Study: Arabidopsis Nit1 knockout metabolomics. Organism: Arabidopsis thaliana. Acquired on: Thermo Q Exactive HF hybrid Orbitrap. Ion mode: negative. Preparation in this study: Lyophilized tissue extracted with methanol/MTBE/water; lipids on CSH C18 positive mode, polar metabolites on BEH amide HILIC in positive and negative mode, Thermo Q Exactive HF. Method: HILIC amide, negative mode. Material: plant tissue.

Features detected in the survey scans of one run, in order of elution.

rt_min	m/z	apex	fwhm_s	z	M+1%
1.46	257.819	4.6e5	9	-	-
1.46	255.822	4.6e5	9	-	-
1.49	101.933	2.9e5	12	-	-
1.49	100.932	2.3e6	12	-	-
1.49	178.036	2.0e6	3	1	7
1.49	205.036	1.4e6	4	1	8
1.49	115.920	6.8e5	11	-	-
1.50	155.034	1.3e6	3	1	8
1.50	117.055	1.1e6	4	1	6
1.50	144.922	7.7e5	12	-	-
1.50	111.044	4.5e5	3	-	-
1.50	138.055	3.4e5	4	1	8
1.51	144.045	1.1e6	3	-	-
1.52	208.985	6.6e5	10	1	7
1.52	173.020	6.3e5	3	1	6
1.52	157.050	5.7e5	7	1	8
1.53	91.002	1.9e6	12	-	-
1.53	173.081	1.1e6	6	1	12
1.53	165.019	1.1e6	5	1	7
1.53	97.065	3.3e5	3	-	-
1.53	159.065	2.9e5	3	-	-
1.53	137.023	2.1e6	2	-	-
1.53	191.001	1.9e6	3	1	6
1.56	137.023	2.7e6	2	1	8
1.56	132.867	6.1e5	5	-	-
1.56	99.044	4.0e5	2	-	-
1.56	143.034	3.0e5	2	-	-
1.56	161.045	2.3e5	5	-	-
1.57	145.050	3.9e6	2	1	6
1.57	115.039	1.2e6	6	1	5
1.57	169.040	5.9e5	5	1	11
1.57	235.997	4.8e5	29	1	9
1.57	442.093	4.4e5	5	1	23
1.57	99.008	4.0e5	8	-	-
1.57	127.003	3.9e5	7	-	-
1.57	134.894	2.1e5	4	-	-
1.57	425.103	2.5e6	5	1	20
1.57	71.013	1.7e6	5	1	3
1.57	415.074	1.1e6	4	1	20
1.57	463.059	6.7e5	5	1	19
1.57	185.017	3.4e5	5	1	10
1.57	318.905	3.2e5	3	-	-
1.57	316.908	2.6e5	3	-	-
1.61	72.992	3.5e6	3	1	2
1.61	61.987	3.0e6	7	-	-
1.61	100.003	2.2e6	3	1	4
1.61	195.810	1.1e6	11	-	-
1.61	199.805	6.4e5	11	-	-
1.61	172.024	6.0e5	4	1	7
1.61	255.987	3.0e5	4	-	-
1.61	345.058	2.8e5	3	-	-
1.61	235.021	2.6e5	4	-	-
1.62	91.002	1.8e6	6	-	-
1.62	98.906	2.6e5	2	-	-
1.62	169.833	2.2e5	4	-	-
1.63	184.061	6.6e5	4	1	9
1.63	285.979	3.9e5	10	-	-
1.64	136.862	1.6e6	3	-	-
1.64	180.923	7.7e5	3	-	-
1.64	232.764	7.7e5	2	-	-
1.64	98.906	6.3e5	2	-	-
1.64	155.873	6.2e5	4	-	-
1.64	234.761	5.2e5	2	-	-
1.64	123.901	5.1e5	3	-	-
1.64	182.921	4.9e5	3	-	-
1.64	230.766	4.5e5	2	-	-
1.64	157.871	3.7e5	3	-	-
1.64	138.859	2.3e5	3	-	-
1.64	180.852	2.2e5	3	-	-
1.65	108.934	4.8e5	3	-	-
1.65	223.798	4.6e5	2	-	-
1.65	221.800	3.6e5	2	-	-
1.65	225.796	2.4e5	2	-	-
1.65	84.950	3.6e6	10	-	-
1.65	283.982	1.2e6	10	1	10
1.65	388.045	1.1e6	4	1	15
1.65	350.089	8.3e5	4	1	16
1.65	244.062	6.0e5	4	1	11
1.65	340.060	4.5e5	5	1	17
1.65	188.897	4.1e5	10	-	-
1.65	127.003	4.1e5	6	-	-
1.65	304.083	3.8e5	3	1	16
1.65	367.079	3.0e5	4	-	-
1.65	316.031	2.8e5	11	-	-
1.65	190.050	2.6e5	4	-	-
1.66	71.013	1.3e6	5	-	-
1.66	368.081	9.0e5	4	1	20
1.66	186.113	4.3e5	20	1	12
1.66	190.894	2.6e5	11	-	-
1.66	285.019	2.6e5	5	-	-
1.67	72.992	5.6e5	2	-	-
1.67	116.006	3.6e5	9	-	-
1.67	399.076	2.4e5	5	-	-
1.68	103.039	2.3e6	2	1	4
1.68	159.065	1.6e6	2	1	8
1.68	73.028	2.4e5	3	-	-
1.69	223.028	3.6e5	3	1	8
1.70	320.078	2.7e6	4	1	14
1.70	404.039	1.5e6	4	1	22
1.70	260.057	1.5e6	4	1	16
1.70	197.807	1.3e6	16	1	3
1.70	71.013	1.2e6	2	-	-
1.70	356.055	5.5e5	4	1	18
1.70	383.074	5.3e5	4	1	16
1.70	99.008	4.6e5	4	-	-
1.70	380.099	3.7e5	3	1	18
1.70	202.051	3.7e5	4	1	14
1.70	451.029	3.4e5	12	1	16
1.70	256.971	3.1e5	16	-	-
1.70	276.088	3.0e5	4	1	21
1.71	61.987	2.8e6	3	-	-
1.71	93.045	7.2e5	6	1	5
1.71	257.819	3.2e5	15	-	-
1.72	91.002	1.7e6	3	-	-
1.73	196.025	5.0e5	2	1	9
1.74	179.034	2.7e5	6	1	12
1.74	255.822	2.7e5	16	-	-
1.76	323.135	5.1e5	4	1	17
1.77	103.039	8.5e5	3	1	5
1.77	115.920	4.2e5	11	-	-
1.78	61.987	3.2e6	2	-	-
1.78	223.036	2.7e6	5	1	10
1.78	116.927	4.4e5	17	-	-
1.79	168.990	3.4e5	5	-	-
1.79	191.001	3.2e5	7	-	-
1.81	340.090	1.2e6	4	1	14
1.81	193.017	5.5e5	9	-	-
1.81	110.957	3.1e5	7	-	-
1.81	231.015	3.1e5	4	1	11
1.81	171.066	2.5e5	4	-	-
1.81	90.985	2.5e5	9	-	-
1.81	91.002	1.7e6	12	-	-
1.81	239.031	3.2e5	3	-	-
1.82	127.003	3.9e5	7	-	-
1.83	142.998	1.0e6	4	1	6
1.83	112.987	3.2e5	9	-	-
1.84	99.008	6.1e5	10	1	5
1.84	208.985	5.8e5	11	1	7
1.85	403.044	3.9e5	8	1	16
1.85	305.070	3.6e5	7	1	14
1.85	591.173	3.1e5	5	1	22
1.85	250.058	2.6e5	6	-	-
1.85	413.073	2.4e5	6	1	21
1.86	114.985	2.8e5	3	-	-
1.86	145.050	3.2e5	5	-	-
1.87	162.838	5.5e5	14	-	-
1.87	160.841	5.4e5	14	-	-
1.88	110.975	1.2e6	4	-	-
1.88	132.867	8.5e5	3	-	-
1.88	190.050	2.8e5	6	-	-
1.88	376.066	2.8e5	4	1	14
1.89	361.056	2.0e6	3	1	13
1.89	166.050	6.1e5	10	1	9
1.89	183.006	5.5e5	3	-	-
1.89	163.039	3.8e5	5	1	11
1.89	114.985	3.7e5	3	-	-
1.90	325.079	2.7e6	3	1	13
1.90	129.018	2.1e6	3	1	6
1.90	147.029	1.1e6	5	1	6
1.90	195.033	1.1e6	3	1	6
1.90	147.048	9.6e5	3	1	6
1.90	309.119	5.8e5	3	1	13
1.90	74.990	3.8e5	3	-	-
1.90	132.867	1.3e6	3	-	-
1.90	187.860	9.3e5	3	-	-
1.90	134.864	8.6e5	6	-	-
1.90	403.086	6.7e5	5	1	12
1.90	189.857	6.1e5	3	-	-
1.90	385.114	3.6e5	5	1	20
1.91	162.939	6.0e5	1	-	-
1.91	136.862	3.4e5	8	-	-
1.93	388.075	3.8e6	4	1	14
1.93	146.965	3.2e6	2	-	-
1.93	214.880	2.0e6	4	1	3
1.93	129.018	1.5e6	5	-	-
1.93	256.013	3.7e5	3	-	-
1.93	168.886	2.7e5	5	-	-
1.93	219.087	2.1e5	5	-	-
1.94	132.867	1.1e6	5	-	-
1.94	301.120	7.0e5	5	-	-
1.94	223.872	2.1e5	6	-	-
1.95	364.115	1.2e6	4	1	19
1.95	100.932	1.1e6	16	-	-
1.95	430.063	9.3e5	8	-	-
1.95	815.501	5.4e5	12	1	46
1.95	371.059	5.2e5	3	-	-
1.95	248.922	4.5e5	11	-	-
1.95	324.057	4.5e5	5	-	-
1.95	402.071	3.6e5	6	-	-
1.95	221.874	3.0e5	6	-	-
1.96	236.005	1.3e6	19	-	-
1.96	294.047	4.7e5	4	-	-
1.96	134.894	4.3e5	10	-	-
1.98	165.018	6.4e5	14	-	-
1.99	463.146	9.7e5	5	1	23
1.99	385.075	6.8e5	5	1	14
1.99	444.078	6.8e5	10	-	-
1.99	383.074	4.3e5	5	-	-
2.01	63.991	2.8e6	4	-	-
2.01	247.892	2.3e5	14	-	-
